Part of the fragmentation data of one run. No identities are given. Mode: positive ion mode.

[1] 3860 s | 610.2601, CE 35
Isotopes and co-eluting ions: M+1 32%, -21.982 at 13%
[283.1977, 2]|[301.2063, 8]|[302.3046, 2]|[318.3264, 2]|[319.2778, 2]|[360.2911, 10]|[361.2958, 3]|[378.2977, 6]|[430.2897, 10]|[431.4029, 3]|[463.3511, 23]|[464.3659, 9]|[471.5138, 2]|[472.3196, 4]|[489.2474, 3]|[491.3633, 3]|[507.3602, 5]|[508.4295, 3]|[517.2927, 2]|[535.3382, 100]|[536.3228, 37]|[566.4226, 9]|[567.4919, 3]|[574.3202, 7]|[575.4002, 3]|[592.2979, 22]|[593.4194, 9]

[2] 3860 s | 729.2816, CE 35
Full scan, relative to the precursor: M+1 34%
[272.2166, 3]|[402.2764, 3]|[531.2761, 6]|[582.3707, 17]|[583.3904, 3]|[600.3247, 100]|[601.3236, 10]|[711.3289, 3]

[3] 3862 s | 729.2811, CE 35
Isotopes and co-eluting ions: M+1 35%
[272.2437, 3]|[402.2165, 3]|[531.2490, 6]|[582.3607, 17]|[583.4011, 2]|[600.2949, 100]|[601.3929, 9]|[711.3509, 3]

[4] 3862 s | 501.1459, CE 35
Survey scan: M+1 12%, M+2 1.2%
[163.0714, 15]|[177.0310, 7]|[187.1879, 7]|[199.0855, 7]|[271.1824, 6]|[306.1763, 4]|[315.3723, 6]|[321.0414, 54]|[339.0309, 30]|[351.4348, 5]|[363.6693, 5]|[367.0699, 7]|[372.1152, 17]|[377.9940, 5]|[381.4157, 8]|[412.9455, 10]|[422.3620, 19]|[443.4448, 7]|[446.5399, 4]|[447.2544, 5]|[458.3688, 9]|[464.1347, 11]|[482.5640, 55]|[483.2536, 100]|[484.0899, 9]|[491.5329, 19]

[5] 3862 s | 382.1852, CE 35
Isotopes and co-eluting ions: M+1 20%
[115.1537, 4]|[117.1031, 3]|[124.9488, 11]|[129.0611, 4]|[143.0552, 3]|[144.1415, 3]|[169.0159, 3]|[173.8102, 3]|[182.0637, 5]|[191.9008, 2]|[194.9337, 4]|[207.1486, 3]|[214.9199, 3]|[229.2911, 6]|[241.2749, 14]|[242.2440, 47]|[244.8632, 3]|[267.3192, 3]|[275.2591, 25]|[276.2746, 15]|[278.2343, 27]|[293.2781, 6]|[294.1674, 3]|[296.2224, 9]|[322.3167, 2]|[323.1499, 7]|[327.3158, 2]|[336.1997, 22]|[339.1835, 4]|[346.3845, 4]|[360.1432, 3]|[360.8806, 18]|[365.2679, 100]|[366.2474, 3]|[374.0884, 8]|[374.9068, 4]

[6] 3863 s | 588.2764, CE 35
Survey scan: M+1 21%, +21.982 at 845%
[217.0178, 5]|[259.1411, 50]|[279.2413, 3]|[441.1707, 100]|[458.7370, 6]|[459.3801, 23]|[513.3892, 26]|[569.3082, 2]|[570.3524, 17]

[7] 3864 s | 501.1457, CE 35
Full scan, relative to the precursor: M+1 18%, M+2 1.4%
[162.9347, 18]|[187.0166, 5]|[252.1708, 6]|[280.0788, 5]|[303.0004, 16]|[320.8517, 33]|[325.1913, 11]|[331.0170, 4]|[338.4172, 24]|[339.0510, 41]|[347.2835, 5]|[371.3085, 12]|[372.1482, 6]|[372.8442, 11]|[381.1731, 6]|[384.2600, 4]|[399.9179, 8]|[402.1565, 12]|[415.8145, 4]|[423.3970, 6]|[431.8778, 12]|[436.9821, 5]|[444.4153, 7]|[464.9026, 6]|[469.3411, 17]|[470.6620, 6]|[473.3271, 9]|[482.7023, 100]|[483.4657, 38]|[484.2130, 8]|[490.4588, 7]

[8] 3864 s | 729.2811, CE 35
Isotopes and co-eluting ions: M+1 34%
[272.2479, 3]|[402.2408, 3]|[531.2710, 5]|[582.3417, 17]|[583.3227, 3]|[600.3356, 100]|[601.3195, 13]|[711.2710, 3]

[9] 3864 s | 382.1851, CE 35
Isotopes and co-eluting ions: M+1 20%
[121.0488, 5]|[123.8943, 10]|[165.1249, 6]|[181.1878, 14]|[221.2144, 6]|[235.2507, 8]|[241.0467, 13]|[242.1107, 31]|[253.1952, 10]|[260.3051, 10]|[261.2115, 7]|[262.3130, 5]|[268.1942, 5]|[276.2908, 9]|[277.1959, 23]|[278.3074, 36]|[284.3307, 10]|[285.2411, 8]|[291.3177, 7]|[295.2492, 7]|[296.1882, 11]|[307.0813, 9]|[309.0873, 7]|[312.7227, 9]|[318.7763, 16]|[325.1984, 5]|[326.3095, 6]|[336.2557, 28]|[337.3764, 24]|[341.9979, 5]|[347.3018, 10]|[351.2302, 5]|[355.4401, 5]|[359.7429, 9]|[364.3069, 32]|[365.3994, 100]

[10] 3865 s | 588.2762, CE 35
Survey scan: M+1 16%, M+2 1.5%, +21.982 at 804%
[217.0586, 8]|[259.1239, 46]|[441.1561, 100]|[459.2568, 34]|[512.7880, 3]|[513.4496, 24]|[570.3718, 16]

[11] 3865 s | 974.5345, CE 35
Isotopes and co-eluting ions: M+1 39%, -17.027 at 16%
[447.3089, 48]|[547.4408, 52]|[632.2896, 47]|[679.5004, 74]|[683.3985, 30]|[827.7084, 43]|[899.6839, 52]|[942.2530, 34]|[956.3267, 100]

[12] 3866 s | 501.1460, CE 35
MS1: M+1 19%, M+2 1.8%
[162.9083, 24]|[166.1949, 3]|[229.1230, 4]|[257.0374, 6]|[259.1529, 2]|[281.1877, 5]|[303.2562, 11]|[311.0524, 4]|[320.3599, 10]|[320.9832, 35]|[324.9505, 53]|[339.0435, 74]|[371.2159, 3]|[376.3867, 5]|[411.1139, 3]|[421.1667, 12]|[427.2891, 4]|[428.1077, 3]|[432.7177, 7]|[434.3081, 5]|[454.9857, 10]|[457.4699, 7]|[464.9455, 4]|[479.4567, 5]|[482.8356, 100]|[483.5081, 20]|[484.3804, 3]|[492.8051, 13]

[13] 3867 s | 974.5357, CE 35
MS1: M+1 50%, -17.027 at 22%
[623.1195, 91]|[955.6516, 91]|[964.9781, 100]

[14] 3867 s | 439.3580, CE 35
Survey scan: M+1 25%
[133.0740, 3]|[135.0269, 4]|[147.0699, 2]|[149.0963, 3]|[161.1662, 3]|[163.0666, 3]|[175.1048, 3]|[177.1447, 4]|[189.1549, 5]|[191.1057, 100]|[201.0854, 8]|[203.1590, 34]|[205.1118, 7]|[217.1541, 19]|[221.0657, 4]|[231.2641, 7]|[245.1971, 7]|[247.1696, 6]|[249.1638, 16]|[261.1787, 4]|[287.2582, 3]|[301.2968, 3]|[315.2231, 3]|[329.2731, 2]|[365.8574, 3]|[379.0619, 4]|[393.3855, 25]|[410.3532, 2]|[420.4406, 3]|[421.3627, 11]

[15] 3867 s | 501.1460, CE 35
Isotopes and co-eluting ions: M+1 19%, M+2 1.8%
[160.1020, 8]|[163.0111, 14]|[163.7997, 6]|[200.0992, 9]|[217.9177, 6]|[272.0291, 9]|[285.8374, 8]|[297.3339, 9]|[303.1103, 6]|[310.1711, 10]|[314.2845, 8]|[321.9002, 45]|[325.0835, 23]|[326.0340, 14]|[331.1294, 7]|[339.0283, 8]|[340.0814, 24]|[359.4433, 8]|[405.8061, 7]|[414.3488, 9]|[419.2425, 10]|[420.9470, 9]|[429.2908, 7]|[437.7871, 9]|[443.3325, 14]|[447.7625, 6]|[457.4256, 6]|[460.2902, 8]|[471.1697, 8]|[479.5425, 14]|[483.9562, 100]|[484.6620, 16]|[485.3665, 36]|[487.0838, 16]|[490.2616, 6]|[493.0487, 23]

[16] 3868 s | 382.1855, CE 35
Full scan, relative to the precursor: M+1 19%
[123.8770, 7]|[135.0266, 4]|[159.0804, 4]|[197.0170, 5]|[206.1077, 4]|[239.2025, 5]|[242.1515, 67]|[266.3030, 8]|[267.0964, 7]|[268.7927, 4]|[271.8024, 5]|[275.2342, 4]|[276.1580, 29]|[278.2038, 41]|[284.1316, 6]|[285.0141, 8]|[308.1476, 9]|[309.3221, 7]|[310.2552, 9]|[315.3679, 7]|[319.3825, 5]|[320.3170, 4]|[323.1881, 13]|[334.2028, 5]|[336.3970, 24]|[337.2541, 37]|[339.4113, 6]|[341.9110, 17]|[346.7943, 11]|[348.4183, 4]|[352.8444, 4]|[355.0444, 14]|[360.8307, 6]|[364.6983, 30]|[365.3718, 100]|[374.9211, 4]

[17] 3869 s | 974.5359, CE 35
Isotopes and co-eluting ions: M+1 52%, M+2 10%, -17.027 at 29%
[899.2815, 100]

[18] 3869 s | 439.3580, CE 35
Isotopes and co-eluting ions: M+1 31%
[135.0203, 3]|[147.0886, 4]|[149.0798, 3]|[161.1474, 2]|[175.2220, 3]|[177.1252, 3]|[189.1591, 7]|[191.1296, 100]|[201.1902, 9]|[203.1719, 35]|[205.2290, 7]|[217.2420, 16]|[231.2451, 8]|[245.2818, 6]|[247.0851, 8]|[249.1755, 14]|[261.2680, 4]|[287.1782, 2]|[289.2064, 2]|[301.3270, 2]|[365.8240, 3]|[379.0700, 3]|[393.3994, 31]|[420.4243, 2]|[421.3567, 10]

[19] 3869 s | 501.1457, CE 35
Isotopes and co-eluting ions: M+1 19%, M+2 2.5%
[163.9378, 19]|[259.2535, 6]|[292.3427, 8]|[304.2075, 21]|[321.7474, 59]|[328.1158, 9]|[338.2940, 14]|[340.0047, 69]|[345.9052, 10]|[361.1828, 18]|[372.8151, 14]|[377.2249, 9]|[396.4086, 14]|[397.3074, 12]|[418.4852, 11]|[424.2586, 24]|[427.2106, 6]|[428.0784, 12]|[434.6789, 11]|[438.1260, 17]|[440.3187, 8]|[450.7451, 12]|[457.3263, 8]|[458.3420, 9]|[465.0002, 13]|[475.3400, 8]|[476.0700, 16]|[478.5088, 24]|[481.4610, 9]|[483.2542, 33]|[484.1635, 100]|[492.7554, 36]

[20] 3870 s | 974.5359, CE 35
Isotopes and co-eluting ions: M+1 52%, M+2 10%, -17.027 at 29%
[511.1253, 100]|[632.1755, 42]|[809.9750, 55]|[813.3495, 73]|[838.5000, 51]|[846.8574, 78]

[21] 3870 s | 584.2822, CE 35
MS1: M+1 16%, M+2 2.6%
[217.0545, 2]|[257.1509, 4]|[275.2336, 2]|[277.2142, 4]|[311.3444, 3]|[329.2620, 2]|[372.2375, 2]|[404.3860, 25]|[405.3444, 4]|[406.2676, 6]|[423.3674, 30]|[437.4047, 12]|[454.8735, 20]|[455.4808, 100]|[477.3154, 7]|[509.4448, 18]|[534.3851, 5]|[548.4090, 2]|[551.2553, 2]|[552.3738, 35]|[565.6026, 10]|[566.4256, 40]

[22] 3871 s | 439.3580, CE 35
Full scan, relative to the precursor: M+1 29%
[135.1039, 3]|[147.1089, 4]|[149.0954, 2]|[161.1328, 3]|[163.0869, 2]|[175.0814, 3]|[177.0698, 2]|[189.1437, 6]|[191.0881, 100]|[201.1025, 9]|[203.1338, 41]|[205.1990, 7]|[217.1272, 19]|[221.1018, 2]|[231.1603, 7]|[235.1599, 2]|[245.2477, 8]|[247.1091, 9]|[249.1793, 16]|[261.2482, 5]|[277.0897, 2]|[287.2011, 3]|[289.3110, 2]|[301.2354, 3]|[315.2093, 2]|[329.3087, 3]|[365.8880, 2]|[379.1421, 4]|[393.3905, 30]|[421.3719, 11]

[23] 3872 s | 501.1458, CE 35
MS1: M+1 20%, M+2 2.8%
[158.8887, 9]|[162.8772, 39]|[163.9303, 14]|[182.0819, 4]|[268.9807, 5]|[304.2335, 6]|[305.1563, 4]|[308.2702, 10]|[320.0576, 12]|[321.0972, 33]|[321.9593, 59]|[338.2308, 11]|[339.0621, 23]|[340.1111, 34]|[346.7145, 17]|[349.2576, 7]|[356.1421, 6]|[389.0522, 5]|[390.9142, 7]|[403.1859, 9]|[427.2797, 9]|[428.4969, 9]|[435.0300, 4]|[439.1191, 9]|[446.6804, 8]|[447.9815, 15]|[451.8744, 5]|[456.3528, 6]|[457.2971, 5]|[466.1660, 22]|[468.9678, 9]|[473.0340, 5]|[483.5515, 100]|[484.2926, 95]|[485.2420, 8]|[493.3426, 23]

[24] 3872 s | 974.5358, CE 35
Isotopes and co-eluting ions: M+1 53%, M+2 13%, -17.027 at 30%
[807.4797, 80]|[829.3740, 41]|[845.4855, 80]|[856.6481, 41]|[930.7437, 100]|[939.0375, 50]

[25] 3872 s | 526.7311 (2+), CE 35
[187.0495, 8]|[261.3617, 7]|[275.4175, 15]|[277.2496, 7]|[285.2568, 7]|[311.3111, 7]|[332.2947, 17]|[335.2824, 8]|[358.5087, 8]|[362.8803, 8]|[365.3029, 29]|[371.7076, 15]|[375.3745, 7]|[379.3113, 8]|[382.1855, 15]|[394.2458, 8]|[398.1906, 65]|[401.4445, 8]|[410.6595, 15]|[415.0485, 10]|[425.2683, 7]|[453.0294, 35]|[461.9766, 69]|[462.7476, 11]|[464.3597, 13]|[468.1454, 8]|[481.1517, 9]|[482.3670, 33]|[489.1552, 39]|[504.8019, 7]|[508.3354, 100]|[509.6216, 30]|[517.7863, 9]|[707.2601, 6]|[752.0803, 7]|[819.3519, 6]

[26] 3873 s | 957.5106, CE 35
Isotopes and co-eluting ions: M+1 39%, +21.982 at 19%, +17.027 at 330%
[749.2762, 28]|[809.5757, 25]|[839.5482, 34]|[922.1078, 100]|[939.1125, 64]

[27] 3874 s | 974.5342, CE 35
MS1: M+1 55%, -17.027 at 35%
[361.3344, 27]|[709.0159, 34]|[827.9600, 100]|[841.7462, 22]|[912.6823, 53]|[956.9926, 43]|[957.6177, 44]

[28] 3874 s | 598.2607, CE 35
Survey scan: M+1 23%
[365.2585, 46]|[383.1956, 5]|[437.2284, 7]|[468.2917, 3]|[469.3182, 4]|[479.4122, 2]|[522.3422, 12]|[523.2679, 7]|[553.8683, 10]|[554.4909, 50]|[564.4131, 4]|[566.2000, 100]|[580.4023, 6]

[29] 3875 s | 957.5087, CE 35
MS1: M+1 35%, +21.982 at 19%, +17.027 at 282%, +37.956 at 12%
[502.4843, 33]|[539.2721, 42]|[697.9332, 52]|[815.6950, 26]|[820.8006, 24]|[827.1614, 37]|[828.3688, 42]|[834.1665, 55]|[895.5627, 21]|[945.0873, 100]

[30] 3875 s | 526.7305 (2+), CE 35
[189.1479, 6]|[254.0185, 11]|[270.0675, 5]|[297.1656, 5]|[304.2489, 9]|[338.0089, 6]|[347.0541, 5]|[348.5522, 9]|[354.3907, 7]|[355.6898, 8]|[358.5535, 5]|[362.5319, 14]|[365.2177, 6]|[375.8031, 9]|[398.0846, 35]|[420.4774, 7]|[425.4175, 11]|[436.9550, 6]|[453.0337, 35]|[461.7302, 33]|[462.4701, 34]|[464.4357, 6]|[480.0666, 6]|[482.5619, 32]|[484.5722, 11]|[488.8533, 10]|[495.7618, 8]|[497.1473, 6]|[504.4622, 7]|[508.4029, 100]|[509.4111, 10]|[510.4162, 13]|[517.8724, 11]|[697.4859, 8]|[743.6574, 6]|[847.6834, 10]

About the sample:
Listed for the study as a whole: Petroselinum crispum, blank sample
MS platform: LTQ-FT (Thermo Fisher Scientific)
Sample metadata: cultivar: Paramount; treatment: cultivation shelf grown, 34S labeled; tissue: root; organism: Petroselinum crispum
Project: LC-MS analysis of parsley
